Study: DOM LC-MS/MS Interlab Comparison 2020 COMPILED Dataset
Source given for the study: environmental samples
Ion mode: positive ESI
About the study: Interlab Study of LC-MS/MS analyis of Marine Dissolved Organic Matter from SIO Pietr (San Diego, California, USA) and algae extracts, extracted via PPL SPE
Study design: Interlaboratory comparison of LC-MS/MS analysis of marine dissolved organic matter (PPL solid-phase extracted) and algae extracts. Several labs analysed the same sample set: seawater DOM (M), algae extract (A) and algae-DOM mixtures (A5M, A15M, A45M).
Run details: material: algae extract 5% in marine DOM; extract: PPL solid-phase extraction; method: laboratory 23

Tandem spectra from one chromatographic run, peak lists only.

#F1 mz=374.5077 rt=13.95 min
171.103 30
171.139 30
183.139 38
185.118 30
189.113 58
199.170 29
203.129 69
213.186 57
217.196 80
229.196 66
231.160 31
235.207 49
245.176 70
247.207 114
249.223 60
261.186 55
265.218 34
275.202 82
279.197 107
279.233 445
280.200 207
280.237 92
281.249 66
293.213 237
294.216 55
297.208 999
305.167 49
307.229 51
311.223 610
312.227 176
323.260 48
325.239 511
326.242 111
327.219 36
357.266 49
365.232 259

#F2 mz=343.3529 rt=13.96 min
201.165 29
215.181 26
223.207 58
225.165 42
229.196 29
233.191 28
243.176 39
249.223 37
251.202 108
261.186 140
267.233 29
277.218 251
278.221 53
279.197 636
280.200 126
291.234 62
293.213 28
295.228 76
297.208 999
298.211 169
305.167 28
309.244 139
310.248 31
311.224 559
312.227 38
313.182 26
313.239 38
326.243 39
327.255 28
331.219 40
341.232 90

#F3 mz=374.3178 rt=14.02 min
171.103 72
183.139 61
187.146 194
189.113 166
197.155 57
203.129 77
229.196 117
231.160 67
231.212 80
247.207 186
249.223 172
259.192 57
265.218 57
273.208 60
275.202 173
279.233 999
280.237 214
281.249 120
293.213 602
294.216 126
307.229 124
311.223 326
312.227 84
315.255 61
323.260 77
325.239 978
326.243 225
327.218 107
329.161 131
337.237 234
355.287 57
357.266 120
367.247 333

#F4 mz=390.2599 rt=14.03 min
155.108 75
157.087 113
157.123 94
171.103 441
171.139 70
172.106 72
175.098 118
185.118 84
187.134 181
189.113 999
190.117 91
203.129 390
217.145 126
231.160 302
245.176 94
249.186 87
257.176 405
279.233 212
281.213 135
285.208 71
289.218 105
293.249 233
303.234 71
307.229 196
309.208 77
313.239 131
321.244 213
323.260 92
325.239 81
339.255 418
340.258 120
341.234 168
359.245 536
360.248 105
373.261 305
380.251 124

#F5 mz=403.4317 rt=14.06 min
153.159 40
157.014 804
158.017 48
185.082 844
186.085 94
213.077 534
213.110 172
214.080 61
217.036 999
218.039 75
259.155 659
260.159 92
269.140 76
273.098 296
274.102 36
307.265 22
329.161 64
335.260 38
353.271 29
361.224 47
367.287 21
401.232 49

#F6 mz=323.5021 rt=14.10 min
151.113 52
153.092 216
165.092 51
171.103 77
175.113 45
177.128 57
179.108 95
185.118 58
193.123 766
194.127 98
203.129 170
245.191 225
246.195 58
247.207 34
263.202 54
267.233 38
271.228 99
273.186 142
291.197 999
291.234 37
292.201 208
293.213 89
307.229 35
321.205 67

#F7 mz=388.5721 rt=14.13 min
157.123 101
161.082 103
171.139 180
187.134 88
197.155 82
201.150 118
213.186 178
215.165 112
225.150 105
255.197 96
257.176 128
261.223 136
263.238 82
271.192 72
289.218 131
291.233 144
293.249 942
294.253 176
295.265 82
303.234 82
305.213 83
307.229 307
309.208 160
321.244 294
323.224 183
323.260 301
325.239 95
337.276 152
339.255 999
340.258 222
341.234 136
355.286 107
356.073 127
359.245 158
371.281 217
373.261 73

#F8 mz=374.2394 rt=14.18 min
169.123 33
251.202 32
265.218 48
275.202 132
291.234 70
293.213 856
294.216 174
307.229 29
311.223 999
312.227 222
323.203 29
323.224 32
323.260 87
325.239 758
326.242 166
355.229 44
355.250 27
357.266 321
358.297 41
365.231 38
370.297 27
372.282 70

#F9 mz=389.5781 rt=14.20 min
175.098 20
185.155 24
201.150 18
203.129 24
213.186 27
215.165 20
217.145 35
231.160 24
261.223 44
263.238 30
271.207 50
289.218 117
290.221 24
291.234 22
293.249 242
294.253 47
295.265 25
303.234 26
307.229 398
308.232 81
309.208 24
311.260 38
321.244 60
323.224 25
323.260 25
325.239 54
326.243 20
339.255 999
340.258 245
341.234 71
341.262 26
357.266 31
359.245 31
371.281 92
372.285 28
374.292 180

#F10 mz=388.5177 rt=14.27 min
157.123 31
183.139 35
194.154 98
197.155 78
199.170 31
201.150 28
211.170 39
217.145 39
231.160 39
243.212 65
245.228 45
261.223 133
263.238 140
264.242 27
289.218 73
293.249 999
294.253 205
295.265 135
296.268 31
305.270 40
307.229 343
308.232 67
311.260 32
321.244 76
325.239 61
337.276 32
339.255 694
340.258 154
371.281 131
372.285 30
374.292 29
386.298 102

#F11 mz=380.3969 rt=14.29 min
176.970 21
177.113 57
195.124 999
196.127 117
356.072 22
357.069 85
363.313 71

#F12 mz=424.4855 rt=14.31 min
176.970 19
177.113 34
195.124 80
196.127 37
239.150 999
240.154 118
267.145 19
305.095 37
357.069 30
381.227 19
407.339 125
408.343 31
409.297 20
422.262 24
422.298 25

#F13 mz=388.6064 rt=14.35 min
197.118 121
197.155 201
203.129 245
211.171 101
243.212 154
245.228 93
259.192 96
261.223 306
263.238 195
281.213 111
283.226 107
289.218 164
293.249 999
294.253 183
295.265 140
305.270 778
307.229 401
311.260 111
321.244 110
325.239 416
326.242 102
327.291 99
337.276 95
339.255 934
340.258 200
341.271 155
347.085 119
349.237 107
349.297 904
350.300 130
353.307 89
363.313 704
367.327 207
371.281 440
379.248 767
386.298 304

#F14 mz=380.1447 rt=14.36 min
177.113 46
190.126 80
195.124 999
196.127 103
223.119 71
229.218 34
261.223 49
293.249 200
349.297 136
363.313 251
372.282 43
378.272 38

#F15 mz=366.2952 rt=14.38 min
176.970 27
177.113 170
189.113 33
195.124 954
196.127 81
243.233 105
305.249 27
305.270 27
309.205 59
349.297 999
350.300 221
363.313 48
364.256 72

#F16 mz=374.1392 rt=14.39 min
176.970 10
177.113 11
189.113 15
257.191 13
265.218 20
275.202 76
276.206 14
293.213 348
294.216 66
307.229 14
307.265 10
311.223 999
312.227 186
313.231 19
323.260 29
325.239 490
326.243 101
350.300 13
365.268 13
372.282 121

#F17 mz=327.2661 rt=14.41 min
176.970 283
265.218 272
275.202 819
277.218 710
293.213 999

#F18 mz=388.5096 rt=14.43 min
151.076 31
157.123 37
183.103 62
189.113 59
197.155 56
199.134 48
199.170 32
203.129 36
211.170 47
215.129 57
243.212 78
245.228 69
261.223 151
262.226 33
263.238 178
264.242 37
273.208 40
279.233 84
287.223 51
289.218 122
293.213 32
293.249 999
294.253 196
295.265 111
307.229 547
308.232 93
321.244 96
325.239 227
326.243 53
337.239 56
337.276 43
339.255 917
340.258 202
341.234 85
357.266 82
371.281 244

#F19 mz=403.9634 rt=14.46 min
157.087 143
171.103 327
175.098 143
176.970 116
189.113 999
203.129 174
217.196 163
235.207 110
245.176 388
271.192 614
295.229 150
299.223 225
303.234 219
305.095 111
307.265 530
308.268 168
321.190 120
321.244 388
323.223 146
335.260 431
336.263 110
337.276 211
339.255 111
353.217 196
353.271 624
354.274 210
356.071 556
356.077 180
373.261 296
385.297 129
387.276 160
393.263 371

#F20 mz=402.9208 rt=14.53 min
157.087 261
169.123 75
175.098 199
176.970 63
183.139 65
201.150 93
211.170 73
213.186 104
215.165 108
253.181 66
275.239 110
285.208 94
303.234 200
305.096 77
307.265 999
308.268 270
309.281 121
317.249 135
321.244 359
322.248 81
323.224 86
335.260 451
336.263 94
337.276 97
339.255 119
353.271 843
354.274 223
355.072 218
355.250 74
356.071 64
373.261 79
385.297 229
387.255 64
387.276 71
401.232 173
401.269 117

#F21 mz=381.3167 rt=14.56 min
191.134 96
195.124 138
224.065 107
297.084 133
319.262 91
363.312 120
379.247 451
379.284 999

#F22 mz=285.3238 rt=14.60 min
149.133 91
151.113 108
151.149 135
153.128 104
161.133 375
162.137 55
165.128 188
169.123 53
175.149 220
176.970 58
179.144 158
189.165 78
191.181 53
193.160 65
193.196 93
207.212 189
217.196 999
218.200 154
225.223 96
235.207 362
253.218 231
254.221 56
271.228 810
272.232 149

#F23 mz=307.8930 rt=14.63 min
149.133 212
151.113 267
159.118 178
161.133 415
163.113 206
171.118 183
173.133 195
175.149 254
176.970 143
179.144 373
185.134 188
193.160 174
231.212 216
241.196 181
259.207 342
275.202 292
277.218 999
278.221 205

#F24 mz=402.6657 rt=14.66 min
155.108 14
183.139 27
201.150 80
203.129 19
217.145 30
231.160 20
245.176 19
271.228 15
275.239 28
277.254 31
285.223 43
303.234 122
304.237 25
305.249 19
307.265 156
308.268 34
309.280 24
317.249 27
321.244 474
322.248 105
325.276 31
327.255 13
335.260 70
336.263 18
337.276 56
339.255 47
353.271 999
354.274 241
355.250 53
355.278 26
356.253 14
369.302 23
371.281 27
385.297 115
386.300 32
389.269 15

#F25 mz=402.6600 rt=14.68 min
169.123 23
171.139 22
183.139 26
201.150 94
201.162 61
203.129 29
245.176 32
269.249 24
275.239 29
277.254 39
285.223 32
301.239 33
303.234 135
304.237 29
307.265 193
308.268 40
309.281 32
317.249 28
321.244 522
322.248 122
325.276 32
335.260 71
336.263 27
337.276 33
339.255 76
353.271 999
354.274 259
355.250 57
355.278 31
369.302 22
371.281 28
385.297 118
386.300 31
388.308 61
391.290 53
393.263 56

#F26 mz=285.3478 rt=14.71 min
161.133 336
176.970 365
207.212 434
217.196 999
235.207 397

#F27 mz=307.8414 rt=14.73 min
149.133 121
151.113 62
153.092 113
157.102 38
159.118 33
161.133 229
162.137 32
163.149 99
165.128 42
171.118 102
173.133 91
175.113 39
175.149 111
176.970 34
177.128 47
179.144 40
181.123 33
185.118 68
185.134 93
189.128 82
193.123 35
199.149 65
203.129 208
203.144 32
207.139 75
217.196 73
221.155 69
231.176 35
231.212 72
241.196 190
242.200 37
249.223 31
259.207 133
275.202 40
277.218 999
278.221 176

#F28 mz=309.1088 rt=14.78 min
149.133 280
176.970 226
177.165 223
231.212 264
277.218 812
278.221 191
307.226 999

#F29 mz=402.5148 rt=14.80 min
157.123 42
169.123 39
171.139 43
176.970 45
179.144 49
185.155 49
197.155 63
203.129 75
211.170 234
213.150 115
213.186 40
225.186 127
257.228 104
259.192 40
259.244 55
275.239 247
276.242 60
277.254 117
293.249 61
303.234 159
307.265 999
308.268 222
309.281 128
310.284 39
321.244 374
322.248 81
325.276 41
335.260 116
339.255 300
340.258 67
351.291 90
353.271 745
354.274 184
355.072 74
385.297 171
386.300 47

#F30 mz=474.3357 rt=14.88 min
176.970 45
189.095 205
217.145 44
277.148 999
278.151 171
309.138 79
321.244 43
375.291 42
405.302 64
407.318 66
423.313 67
425.328 49
455.338 49
